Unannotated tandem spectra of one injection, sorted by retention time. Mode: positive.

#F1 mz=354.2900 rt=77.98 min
103.128=1000
175.159=797
337.357=439
118.151=311
294.271=55
335.676=46
296.293=33

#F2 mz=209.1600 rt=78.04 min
191.057=1000
149.085=793
167.154=501
152.185=347
191.991=179
153.165=54
168.217=47

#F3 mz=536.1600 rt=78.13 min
476.870=1000
417.857=389
299.062=223
320.919=142
451.862=120
415.036=116
281.051=115
434.860=88
149.045=78
322.915=74
302.909=72
358.844=65
494.881=61
433.851=56
392.851=42
419.853=32
304.904=31
167.055=30

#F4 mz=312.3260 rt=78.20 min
227.186=1000
295.312=920
255.300=588
269.040=475
270.262=353
123.152=260
253.316=257
243.177=164
267.775=145
124.151=117
309.272=113
262.210=107
84.027=96
214.131=77
156.109=74

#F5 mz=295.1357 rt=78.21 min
277.328=1000
196.229=369
239.167=103
253.277=103
259.305=103
139.176=52
211.261=38
279.052=37
252.296=30

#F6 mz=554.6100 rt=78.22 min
554.614=1000
297.334=351
296.331=258
535.600=165
536.603=53
298.338=49
301.329=36
300.326=33

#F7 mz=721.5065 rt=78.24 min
184.073=1000
338.377=86
185.077=82
469.192=33

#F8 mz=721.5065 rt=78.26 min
703.853=1000
702.907=558
595.621=364
184.145=349
597.786=323
636.400=231
677.439=201
661.723=200
663.491=188
704.675=168
580.736=161
661.031=161
632.903=145
662.674=136
623.774=135
604.804=127
633.892=124
645.642=121
637.251=111
675.927=90
691.117=88
646.997=86
566.731=83
692.147=82
685.617=82
579.757=81
622.521=80
594.740=78
617.104=73
567.577=71
574.641=70
609.445=64
705.424=64
659.250=63
534.573=62
679.702=61

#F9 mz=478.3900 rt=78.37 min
419.852=1000
322.915=344
418.855=307
360.839=307
304.904=151
102.128=67
359.842=49
437.863=32
281.913=31

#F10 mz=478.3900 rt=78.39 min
460.521=1000
461.540=386
418.753=310
420.350=302
459.832=211
393.218=207
361.027=176
421.326=132
417.798=130
433.473=110
443.210=91
394.062=83
390.376=79
397.174=71
442.247=70
407.281=67
380.437=67
462.330=62
432.703=61
359.978=60
415.455=60
434.303=58
404.340=58
436.293=57
422.389=53
408.478=49
372.229=48
334.242=47
391.359=47
363.401=47
469.566=40
296.318=39
124.107=39
362.208=36
405.440=35
320.353=34

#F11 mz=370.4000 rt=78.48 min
353.309=1000
329.118=813
312.341=276
334.385=262
335.399=216
328.233=197
313.302=195
295.264=193
285.101=192
311.291=185
286.289=157
338.764=130
195.174=123
307.347=120
161.172=109
326.302=98
164.153=93
308.336=86
274.323=85
325.310=84
288.338=81
287.225=74
133.167=71
269.289=62
256.317=60
309.147=56
178.942=54
343.671=52
268.273=50
278.164=49
178.107=48
281.352=48

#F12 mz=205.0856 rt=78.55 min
162.817=1000
137.103=312
164.199=249
135.975=107
123.116=102
107.075=87
176.905=77
158.096=50
58.041=47

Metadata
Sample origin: Homo sapiens
Acquired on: LTQ Orbitrap Velos
This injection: material: primary human airway epithelial cells; method: lipidomics LC-MS/MS positive mode, HSS T3 column, LTQ Orbitrap Velos; treatment: icMERS-CoV infection; time: 24 h
Dataset: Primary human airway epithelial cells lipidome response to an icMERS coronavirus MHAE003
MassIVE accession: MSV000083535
